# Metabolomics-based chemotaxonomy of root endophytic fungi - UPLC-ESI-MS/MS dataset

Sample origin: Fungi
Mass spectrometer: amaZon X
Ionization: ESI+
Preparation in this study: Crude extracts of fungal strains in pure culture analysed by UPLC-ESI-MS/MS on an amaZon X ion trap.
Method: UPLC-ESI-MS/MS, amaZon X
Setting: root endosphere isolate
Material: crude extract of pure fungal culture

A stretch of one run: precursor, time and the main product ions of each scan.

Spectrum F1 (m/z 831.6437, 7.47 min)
413.916  5; 415.834  5; 496.053  5; 500.116  6; 512.084  6; 528.209  4; 548.269  6; 562.184  5; 578.608  7; 594.399  5; 595.138  63; 595.409  20; 595.823  10; 596.340  39; 606.117  14; 613.344  100; 613.778  9; 614.279  25; 614.422  8; 615.373  11; 635.928  6; 642.836  5; 669.460  6; 696.136  5; 700.303  6; 726.354  73; 726.710  8; 727.268  24; 728.336  6; 738.303  6; 769.242  10; 795.206  6; 812.148  8; 813.387  49; 814.146  7; 814.430  26.

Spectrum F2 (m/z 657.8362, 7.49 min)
320.127  12; 349.803  13; 404.032  7; 406.022  9; 414.992  25; 416.082  8; 420.147  11; 428.960  11; 432.210  10; 435.397  8; 450.960  10; 478.178  9; 481.272  7; 513.023  6; 518.992  8; 527.209  11; 528.274  48; 529.120  7; 556.245  6; 569.233  9; 570.214  9; 571.266  19; 572.210  6; 585.271  100; 586.149  29; 601.158  16; 611.250  30; 613.293  18; 629.304  97; 629.550  9; 630.325  15; 631.275  8; 639.346  50; 640.177  9; 640.422  8; 642.658  10.

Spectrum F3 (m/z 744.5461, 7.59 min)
442.982  2; 461.066  2; 461.991  3; 496.055  4; 514.063  6; 514.351  3; 595.238  100; 596.227  44; 613.237  59; 613.578  11; 613.816  6; 614.232  14; 614.484  5; 658.334  2; 726.343  15; 727.347  6.

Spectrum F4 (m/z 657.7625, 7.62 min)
284.116  22; 296.866  38; 310.178  32; 350.209  30; 364.083  16; 378.055  26; 386.990  61; 406.868  24; 407.929  18; 415.099  25; 416.137  44; 444.056  38; 527.115  17; 528.104  53; 528.276  22; 529.062  18; 541.367  37; 543.116  35; 560.814  64; 573.271  16; 575.965  19; 583.210  19; 584.210  39; 585.176  100; 585.447  17; 586.189  84; 597.240  27; 605.241  38; 607.871  20; 611.209  67; 613.245  30; 629.360  84; 630.362  33; 639.285  75; 639.898  17; 651.748  39.

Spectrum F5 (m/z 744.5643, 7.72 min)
374.022  24; 448.897  7; 472.895  5; 497.147  7; 500.866  8; 501.713  6; 514.064  29; 523.022  10; 547.147  15; 573.902  20; 584.709  7; 587.115  5; 594.500  16; 594.812  36; 595.138  56; 595.321  21; 596.166  21; 613.255  100; 614.159  28; 617.179  16; 642.397  8; 659.303  8; 660.991  13; 669.927  5; 670.491  16; 697.117  14; 702.686  13; 703.059  10; 709.336  5; 711.678  11; 714.022  19; 724.835  7; 725.031  11; 725.329  10; 726.364  32; 726.807  13.

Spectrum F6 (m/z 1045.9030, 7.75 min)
496.206  7; 498.128  8; 532.185  16; 544.191  7; 609.304  37; 610.299  11; 613.205  10; 627.311  62; 633.327  70; 634.279  23; 696.309  10; 714.363  23; 762.372  98; 763.373  35; 791.154  7; 791.353  19; 809.459  61; 810.420  33; 810.612  7; 827.474  100; 828.097  7; 828.435  20; 839.084  8; 864.272  7; 896.469  14; 897.529  10; 914.493  93; 915.068  14; 915.506  38; 922.554  8; 940.671  12; 1010.575  8; 1027.220  7; 1027.524  83; 1027.670  18; 1028.595  39.

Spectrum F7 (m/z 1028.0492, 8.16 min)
483.726  3; 496.075  7; 508.098  3; 532.196  14; 533.143  7; 581.185  3; 597.213  12; 598.214  3; 608.900  3; 609.284  9; 610.244  3; 615.244  70; 616.283  26; 617.245  3; 678.268  3; 696.321  3; 708.291  5; 726.248  8; 726.393  3; 727.336  3; 728.402  3; 743.889  3; 744.321  100; 745.342  29; 746.317  4; 791.438  9; 809.540  6; 879.411  4; 896.518  4; 944.507  21; 945.518  8; 991.604  3; 992.491  5; 1009.588  49; 1010.599  34; 1011.519  3.

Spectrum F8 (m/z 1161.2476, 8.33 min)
613.267  3; 628.780  2; 629.233  8; 631.291  3; 678.380  3; 696.403  5; 697.357  2; 714.381  14; 715.383  5; 742.382  4; 760.369  4; 807.427  5; 808.382  3; 825.435  6; 843.466  29; 844.426  10; 942.488  6; 1078.695  6; 1079.622  5; 1080.650  2; 1124.638  9; 1125.664  9; 1126.659  4; 1142.670  100; 1143.624  53; 1144.635  20.

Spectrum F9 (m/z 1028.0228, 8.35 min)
365.960  47; 366.254  17; 440.804  25; 519.053  33; 569.241  23; 609.371  58; 611.773  25; 615.265  100; 615.602  20; 627.085  55; 686.008  31; 725.397  19; 726.420  23; 744.241  33; 746.366  21; 750.053  43; 775.241  32; 825.243  23; 904.116  28; 906.117  22; 913.023  22; 918.334  27; 951.024  23; 964.678  19; 968.053  34; 975.004  25; 975.584  24; 980.617  18; 981.959  30; 986.272  19; 991.305  17; 992.242  38; 1008.454  67; 1008.933  83; 1009.649  21; 1010.588  31.

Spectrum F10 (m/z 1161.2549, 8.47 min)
548.196  2; 566.140  6; 595.262  2; 647.322  3; 665.265  4; 712.346  8; 713.385  3; 730.328  23; 731.312  7; 748.300  34; 749.384  6; 796.389  2; 841.342  8; 842.367  5; 843.397  3; 859.352  13; 860.337  7; 877.388  36; 878.393  13; 1078.643  6; 1079.661  7; 1080.768  2; 1096.664  20; 1097.633  11; 1098.760  2; 1124.637  9; 1125.626  7; 1126.666  3; 1142.664  100; 1143.606  46; 1144.599  11.

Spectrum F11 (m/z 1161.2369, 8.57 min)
548.146  3; 566.208  5; 595.269  3; 665.325  4; 666.334  5; 708.315  3; 712.294  6; 713.248  3; 714.366  3; 730.292  23; 731.278  7; 748.336  31; 749.349  8; 777.367  3; 813.421  3; 841.386  13; 842.353  10; 843.372  5; 859.396  17; 860.471  5; 861.409  3; 877.399  39; 878.399  9; 1011.542  2; 1061.737  2; 1078.716  9; 1079.680  8; 1096.662  24; 1097.667  12; 1124.611  10; 1125.659  7; 1126.601  4; 1142.651  100; 1142.828  12; 1143.626  60; 1144.612  17.

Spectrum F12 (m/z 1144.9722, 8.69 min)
595.238  8; 613.286  7; 708.450  6; 712.341  3; 726.437  19; 727.417  7; 730.293  7; 795.423  6; 796.344  3; 813.484  7; 841.463  5; 842.434  3; 859.424  26; 860.431  10; 861.504  8; 907.694  7; 908.522  100; 909.530  37; 925.355  3; 926.028  4; 926.513  32; 926.990  9; 927.408  9; 927.798  5; 995.573  17; 996.640  10; 1013.578  91; 1014.554  39; 1106.632  10; 1107.743  5; 1108.556  8; 1108.770  4; 1124.703  78; 1125.675  37; 1126.703  41; 1127.639  11.

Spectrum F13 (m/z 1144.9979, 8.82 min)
595.333  9; 612.302  4; 613.284  6; 715.383  7; 726.247  11; 795.288  5; 799.411  7; 813.361  4; 814.438  5; 843.504  17; 844.434  9; 908.507  68; 909.023  7; 909.410  30; 909.619  13; 925.804  5; 926.352  11; 926.646  15; 927.319  15; 995.604  16; 996.722  10; 1013.603  76; 1014.557  36; 1064.585  12; 1065.601  7; 1082.595  15; 1106.797  5; 1107.630  6; 1107.845  4; 1108.496  7; 1108.707  9; 1124.737  34; 1125.711  100; 1126.661  69; 1127.642  18; 1128.563  6.

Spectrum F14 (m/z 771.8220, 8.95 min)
403.901  3; 523.076  3; 537.100  4; 539.144  3; 541.118  2; 565.176  5; 566.170  3; 567.106  10; 568.121  5; 569.040  2; 581.113  2; 595.233  5; 597.151  11; 598.165  4; 609.266  2; 619.246  2; 673.143  2; 711.346  24; 712.387  10; 723.320  5; 724.325  2; 741.387  100; 742.348  56; 743.430  18; 753.316  10; 754.379  6.

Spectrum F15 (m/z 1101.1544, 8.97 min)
595.143  2; 652.202  3; 688.290  5; 781.309  3; 782.324  2; 799.346  4; 800.345  3; 817.384  29; 818.359  9; 1046.620  3; 1047.451  3; 1064.650  31; 1065.611  21; 1066.550  6; 1082.666  100; 1083.602  54; 1084.599  17.

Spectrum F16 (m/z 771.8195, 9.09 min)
433.902  2; 435.022  3; 475.008  2; 529.897  3; 539.097  2; 547.053  4; 563.230  6; 565.075  5; 566.243  4; 567.028  3; 567.196  3; 568.146  2; 579.144  4; 595.152  6; 597.139  10; 609.151  2; 660.209  3; 676.116  2; 686.210  3; 711.250  11; 712.345  19; 713.314  5; 723.252  5; 740.950  2; 741.328  100; 742.365  37; 743.392  10; 752.724  5; 753.347  6.

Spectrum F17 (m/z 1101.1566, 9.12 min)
452.992  5; 652.326  4; 670.285  6; 688.264  5; 771.247  5; 781.371  4; 799.458  4; 800.381  5; 817.271  19; 817.451  14; 818.430  6; 835.585  4; 864.340  4; 865.379  7; 869.147  4; 882.638  8; 883.285  4; 951.556  7; 952.501  4; 969.534  13; 970.485  9; 1000.993  4; 1047.557  7; 1053.564  6; 1063.527  4; 1064.232  5; 1064.616  24; 1065.677  23; 1066.545  6; 1069.298  4; 1081.636  7; 1082.621  100; 1083.270  6; 1083.618  54; 1084.566  13; 1084.791  4.

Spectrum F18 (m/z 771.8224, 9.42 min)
318.240  7; 349.865  9; 365.053  8; 370.866  23; 399.022  19; 418.906  8; 454.900  12; 461.991  8; 527.897  17; 535.147  13; 555.272  8; 561.209  7; 566.928  21; 568.209  7; 595.272  15; 597.161  8; 609.397  13; 635.085  16; 643.397  12; 644.240  9; 650.272  14; 669.210  14; 689.805  13; 690.181  16; 711.344  27; 712.243  10; 712.716  17; 725.341  14; 738.929  10; 740.304  12; 741.219  100; 741.391  73; 742.345  55; 743.397  23; 753.347  36; 768.661  15.

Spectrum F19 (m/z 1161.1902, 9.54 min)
530.130  2; 548.232  3; 566.161  3; 595.298  3; 647.369  4; 665.283  5; 712.339  5; 730.316  12; 731.352  5; 742.303  3; 748.348  10; 749.376  3; 760.379  2; 823.350  3; 841.372  8; 842.327  4; 859.394  17; 860.446  5; 877.386  34; 878.364  13; 942.482  9; 943.477  2; 960.541  3; 1011.477  2; 1029.570  3; 1078.668  6; 1079.629  6; 1096.672  4; 1107.547  2; 1124.706  10; 1125.643  12; 1126.621  2; 1142.684  100; 1143.605  53; 1144.600  9.

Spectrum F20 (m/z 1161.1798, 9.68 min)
548.148  4; 566.124  3; 567.103  3; 595.174  3; 647.256  4; 712.172  3; 730.356  5; 731.319  3; 743.368  2; 748.410  5; 749.439  3; 841.268  4; 843.359  4; 859.298  12; 860.355  4; 861.388  3; 877.390  22; 878.337  7; 941.553  2; 942.420  9; 943.536  2; 1027.564  3; 1059.380  3; 1078.610  4; 1079.791  3; 1096.613  3; 1098.670  3; 1107.568  4; 1124.630  9; 1125.582  5; 1141.323  4; 1141.736  2; 1142.636  100; 1143.165  3; 1143.643  31; 1144.574  6.

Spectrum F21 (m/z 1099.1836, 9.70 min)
603.315  2; 668.278  3; 686.285  6; 687.374  2; 797.391  4; 815.372  21; 816.363  8; 817.406  3; 880.538  4; 881.484  3; 1062.639  5; 1063.621  4; 1064.611  4; 1080.733  100; 1081.639  49; 1082.587  31.

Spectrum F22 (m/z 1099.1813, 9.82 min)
514.178  2; 583.460  2; 668.401  6; 669.295  3; 679.404  2; 680.355  2; 686.378  8; 687.346  2; 698.347  2; 699.351  3; 700.425  3; 761.433  3; 779.778  3; 796.267  3; 797.375  3; 810.482  2; 814.353  3; 815.404  18; 816.558  3; 829.400  9; 843.359  5; 858.387  3; 880.386  2; 916.120  2; 949.370  3; 1033.741  3; 1051.624  5; 1061.492  5; 1062.656  6; 1063.673  6; 1064.722  3; 1079.739  10; 1080.658  100; 1081.629  67; 1082.617  23; 1082.773  4.

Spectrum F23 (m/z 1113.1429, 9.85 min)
581.259  4; 694.408  3; 696.433  2; 714.411  6; 715.368  2; 807.450  4; 808.380  2; 825.392  8; 826.458  2; 829.398  5; 843.469  33; 844.427  14; 894.481  4; 895.493  4; 1076.705  6; 1077.682  5; 1094.704  100; 1095.637  63; 1096.610  16.

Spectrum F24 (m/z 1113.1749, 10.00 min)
595.292  2; 682.207  3; 700.367  7; 811.422  5; 829.424  28; 830.391  9; 843.434  7; 844.520  2; 908.489  2; 1076.663  9; 1077.688  5; 1094.736  100; 1095.661  62; 1096.592  11.

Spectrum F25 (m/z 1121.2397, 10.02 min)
561.240  6; 566.131  6; 623.212  4; 624.294  3; 674.430  5; 679.293  7; 708.335  3; 736.389  16; 737.319  6; 874.515  7; 875.467  4; 876.578  3; 903.485  3; 907.442  7; 920.627  3; 945.520  4; 961.599  5; 962.570  3; 978.462  3; 989.578  18; 990.532  12; 992.533  3; 1003.562  4; 1007.568  100; 1008.543  52; 1009.544  16; 1020.531  7; 1021.573  13; 1022.603  9; 1076.566  7; 1084.677  5; 1090.718  6; 1091.679  5; 1102.655  41; 1103.698  23; 1104.668  6.

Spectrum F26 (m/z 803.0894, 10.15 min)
301.889  3; 303.892  4; 373.908  3; 396.927  6; 397.851  8; 399.905  7; 402.001  5; 409.881  3; 414.937  3; 425.973  3; 427.895  14; 429.918  39; 430.902  11; 432.012  3; 566.984  3; 604.295  3; 628.113  4; 629.113  3; 638.035  3; 715.301  7; 741.302  20; 742.288  19; 743.289  6; 744.337  6; 745.276  7; 746.188  4; 753.191  3; 758.387  2; 771.271  100; 772.238  43; 773.279  44; 774.238  11; 775.363  5; 783.287  6; 784.261  4; 786.247  3.

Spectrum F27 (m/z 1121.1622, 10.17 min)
578.209  7; 623.203  9; 623.385  8; 625.299  12; 651.324  14; 708.281  25; 709.352  11; 889.490  10; 902.476  9; 903.568  7; 907.469  8; 930.502  7; 974.507  8; 975.491  10; 976.632  6; 989.506  9; 989.727  9; 990.498  10; 992.544  29; 1007.534  51; 1008.544  16; 1009.669  8; 1017.632  22; 1018.599  15; 1021.541  59; 1022.605  39; 1023.548  8; 1035.598  75; 1036.606  59; 1037.571  13; 1084.766  7; 1090.672  26; 1102.642  100; 1103.315  10; 1103.661  45; 1104.658  14.

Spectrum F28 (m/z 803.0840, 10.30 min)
281.241  3; 296.835  2; 329.929  3; 353.886  2; 356.945  3; 363.678  3; 386.925  4; 393.852  3; 397.904  7; 399.857  3; 427.914  11; 428.954  6; 429.920  22; 430.988  4; 503.085  2; 599.068  2; 638.087  4; 639.142  4; 715.206  4; 728.246  4; 730.241  3; 741.217  14; 741.538  4; 742.222  6; 743.241  8; 744.273  3; 745.268  5; 753.330  4; 754.306  3; 770.324  6; 771.299  100; 772.277  24; 773.271  38; 773.993  5; 774.272  13; 783.264  4.

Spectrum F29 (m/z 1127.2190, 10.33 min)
595.291  3; 696.411  3; 714.415  7; 715.362  3; 808.440  2; 825.483  8; 826.416  2; 843.453  31; 844.402  11; 908.517  6; 909.554  4; 1090.697  6; 1091.669  7; 1108.753  100; 1109.679  58; 1110.642  15.

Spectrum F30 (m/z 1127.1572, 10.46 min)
595.241  3; 696.395  5; 714.384  11; 715.379  3; 807.456  3; 808.454  4; 825.477  7; 826.410  4; 843.432  34; 844.443  8; 908.538  5; 1088.722  2; 1090.688  8; 1091.693  5; 1106.913  24; 1107.816  19; 1108.718  100; 1109.644  57; 1110.676  2.
